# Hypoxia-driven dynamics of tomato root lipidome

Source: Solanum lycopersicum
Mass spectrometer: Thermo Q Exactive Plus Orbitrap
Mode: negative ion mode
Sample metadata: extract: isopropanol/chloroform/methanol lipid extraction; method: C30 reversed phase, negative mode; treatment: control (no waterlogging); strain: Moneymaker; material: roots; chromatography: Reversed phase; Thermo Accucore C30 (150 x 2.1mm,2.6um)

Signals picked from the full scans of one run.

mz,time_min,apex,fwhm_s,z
158.9109,15.99,5.8e4,21,-
113.0234,16.02,2.6e5,35,-
219.8782,16.02,2.1e5,32,-
112.9803,16.02,2.0e5,32,-
303.8985,16.02,2.0e5,19,1
336.8557,16.02,1.3e5,16,-
644.1806,16.02,1.2e5,29,1
218.8775,16.02,1.2e5,36,-
156.8938,16.02,1.1e5,39,-
115.9150,16.02,9.9e4,29,-
188.8870,16.02,9.8e4,34,-
333.8560,16.02,9.5e4,15,-
261.9142,16.02,8.8e4,36,-
161.8930,16.02,8.6e4,34,-
673.4805,16.02,7.0e4,27,1
114.9327,16.05,5.0e5,29,-
101.9323,16.05,4.4e5,29,1
134.8934,16.05,4.3e5,16,-
222.8778,16.05,3.9e5,32,-
145.9301,16.05,3.4e5,34,-
131.9144,16.05,2.1e5,31,1
259.9006,16.05,1.9e5,15,-
342.8550,16.05,1.8e5,32,-
221.8783,16.05,1.7e5,31,-
213.9102,16.05,1.5e5,23,-
160.9173,16.05,1.5e5,27,-
134.9206,16.05,1.4e5,29,-
224.8798,16.05,1.3e5,32,-
160.8916,16.05,1.3e5,34,-
136.8904,16.05,1.2e5,16,-
102.9305,16.05,1.2e5,26,-
256.9063,16.05,1.0e5,15,-
184.8890,16.05,1.0e5,34,-
332.8267,16.05,1.0e5,26,-
201.8584,16.05,1.0e5,15,-
330.8570,16.05,9.8e4,11,-
335.8561,16.05,9.4e4,15,-
583.1364,16.05,9.1e4,31,1
112.9976,16.05,8.9e4,8,-
210.9159,16.05,8.9e4,27,-
206.8826,16.05,7.8e4,31,-
228.9054,16.05,7.7e4,34,-
190.9205,16.05,7.5e4,26,-
338.8575,16.05,7.4e4,13,-
160.9900,16.05,7.3e4,29,-
164.8944,16.05,6.7e4,34,-
274.8960,16.05,6.2e4,13,-
146.9379,16.05,5.6e4,19,-
196.8538,16.05,5.4e4,16,-
112.9718,16.05,5.4e4,15,-
142.9278,16.07,5.1e5,27,-
100.9245,16.07,3.6e5,31,1
226.9781,16.07,3.3e5,27,-
130.9277,16.07,2.4e5,18,-
199.8504,16.07,2.1e5,16,-
176.9124,16.07,1.8e5,6,-
162.8924,16.07,1.8e5,32,-
341.8574,16.07,1.4e5,44,-
334.8548,16.07,1.2e5,15,-
101.9400,16.07,1.1e5,31,-
160.9345,16.07,1.1e5,18,-
101.9227,16.07,9.8e4,32,-
158.9678,16.07,9.7e4,19,-
115.9597,16.07,9.5e4,23,-
158.9689,16.07,8.9e4,11,-
159.0402,16.07,8.0e4,24,-
417.8757,16.07,7.6e4,11,-
878.6283,16.07,7.0e4,8,1
770.5708,16.07,6.9e4,13,1
204.8820,16.07,6.6e4,23,-
186.8872,16.07,6.3e4,29,-
629.1266,16.07,6.3e4,26,-
119.9230,16.07,6.2e4,24,-
144.9163,16.07,5.9e4,14,-
200.8508,16.07,5.6e4,15,-
257.9085,16.10,9.5e4,49,-
115.8784,16.10,8.1e4,8,-
157.9000,16.10,5.6e4,23,-
116.9681,16.10,5.6e4,24,-
792.5763,16.15,3.7e5,11,1
597.1888,16.15,2.6e5,44,-
754.5395,16.15,1.7e5,11,1
112.9802,16.18,1.9e5,60,-
112.9976,16.18,7.7e4,9,-
552.2022,16.18,7.6e4,14,-
951.6256,16.23,8.3e4,12,1
775.5497,16.23,6.4e4,11,1
239.0594,16.26,1.3e5,10,-
165.0399,16.26,7.3e4,12,-
223.0280,16.26,6.3e4,7,-
815.5642,16.26,5.4e4,9,-
856.6076,16.31,3.3e5,12,1
581.5265,16.32,2.1e5,9,1
870.6236,16.32,1.1e5,19,1
584.5260,16.32,6.1e4,11,1
813.5741,16.34,4.4e5,9,1
989.6418,16.34,4.2e5,11,1
649.5141,16.34,1.1e5,11,1
821.4973,16.34,6.2e4,9,1
117.9349,16.41,5.1e5,6,-
863.5657,16.41,8.5e4,11,1
597.1887,16.49,2.6e5,16,1
146.9224,16.49,2.5e5,36,-
977.6416,16.49,1.3e5,11,1
623.5046,16.49,1.1e5,11,1
115.9146,16.49,7.4e4,25,-
342.8550,16.52,3.2e5,21,-
248.9603,16.52,2.0e5,13,-
705.5118,16.52,1.1e5,6,-
839.5893,16.52,1.0e5,10,1
158.9674,16.52,9.5e4,16,-
158.9807,16.52,7.9e4,13,-
661.5053,16.52,6.9e4,6,1
193.0863,16.52,5.9e4,30,-
645.1813,16.52,5.3e4,40,-
341.8573,16.55,2.6e5,21,-
138.0185,16.55,2.3e5,96,-
343.8522,16.55,1.2e5,16,-
261.9141,16.55,1.1e5,23,-
340.8595,16.55,9.7e4,23,-
158.9811,16.55,9.4e4,18,-
158.9092,16.55,9.3e4,34,-
384.2627,16.55,9.3e4,18,-
115.8785,16.55,7.8e4,17,-
183.8970,16.55,7.5e4,19,-
294.9503,16.55,7.2e4,19,-
331.8287,16.55,6.4e4,18,-
260.9162,16.55,6.1e4,16,-
280.8983,16.55,5.3e4,18,-
135.8936,16.57,8.5e4,21,-
779.6047,16.57,6.2e4,10,1
332.8266,16.60,1.2e5,19,-
198.8637,16.60,8.8e4,15,-
159.0399,16.60,8.3e4,13,-
201.8584,16.63,1.6e5,16,-
256.9063,16.63,1.3e5,16,-
699.4971,16.63,9.3e4,29,-
115.9597,16.63,7.7e4,23,-
679.4964,16.63,5.2e4,8,-
259.9006,16.65,2.8e5,16,1
844.6073,16.65,2.4e5,15,1
333.8559,16.65,1.3e5,18,-
158.9678,16.65,9.8e4,31,-
274.8959,16.65,9.6e4,15,-
112.9976,16.65,8.4e4,29,-
115.9158,16.65,8.2e4,18,-
130.9277,16.68,2.7e5,13,-
814.6060,16.68,1.3e5,10,1
193.0343,16.68,7.4e4,56,-
111.0074,16.68,5.9e4,143,-
242.9056,16.68,5.8e4,19,-
142.9278,16.71,4.2e5,37,-
749.5339,16.71,3.8e5,10,1
226.9781,16.71,3.4e5,16,-
199.8504,16.71,2.0e5,19,-
112.9453,16.71,1.7e5,10,-
303.8985,16.71,1.6e5,21,-
127.0388,16.71,1.2e5,48,-
115.9150,16.71,1.0e5,24,-
115.8789,16.71,9.3e4,10,-
260.8990,16.71,8.7e4,16,-
144.9277,16.71,5.4e4,47,-
144.9162,16.71,5.4e4,35,-
826.5600,16.73,6.2e4,11,1
704.5233,16.76,5.5e4,8,-
146.9212,16.79,2.2e5,85,-
738.5071,16.81,3.0e5,11,1
891.4687,16.84,6.5e4,10,1
521.3402,16.89,8.1e4,14,1
918.6587,16.89,6.3e4,8,1
930.6596,16.92,3.8e5,11,1
712.4920,16.92,1.1e5,11,1
643.1785,16.95,3.3e5,37,-
112.9805,16.95,1.9e5,45,-
158.8920,16.95,6.0e4,32,-
965.6410,16.97,5.3e4,8,-
158.9812,17.03,1.1e5,32,-
115.9596,17.03,1.0e5,51,-
846.6326,17.03,8.6e4,11,1
116.9313,17.03,6.7e4,37,-
146.9302,17.03,5.5e4,103,-
100.9245,17.05,4.0e5,13,-
158.9676,17.05,1.0e5,16,-
206.8827,17.05,8.3e4,71,-
629.1267,17.05,7.0e4,40,-
844.6075,17.08,3.7e5,13,1
115.9151,17.08,1.1e5,32,-
144.9162,17.08,6.8e4,31,-
826.5603,17.11,2.1e5,11,1
112.9977,17.11,8.1e4,27,-
134.9264,17.11,6.7e4,103,-
131.9144,17.13,2.4e5,37,-
551.1987,17.13,1.8e5,71,-
173.9253,17.13,1.6e5,93,-
206.9721,17.13,1.2e5,74,-
144.9280,17.13,6.9e4,48,-
113.0230,17.16,2.7e5,22,-
840.5756,17.16,5.5e4,13,1
856.6073,17.19,2.7e5,11,1
756.5548,17.19,1.5e5,11,1
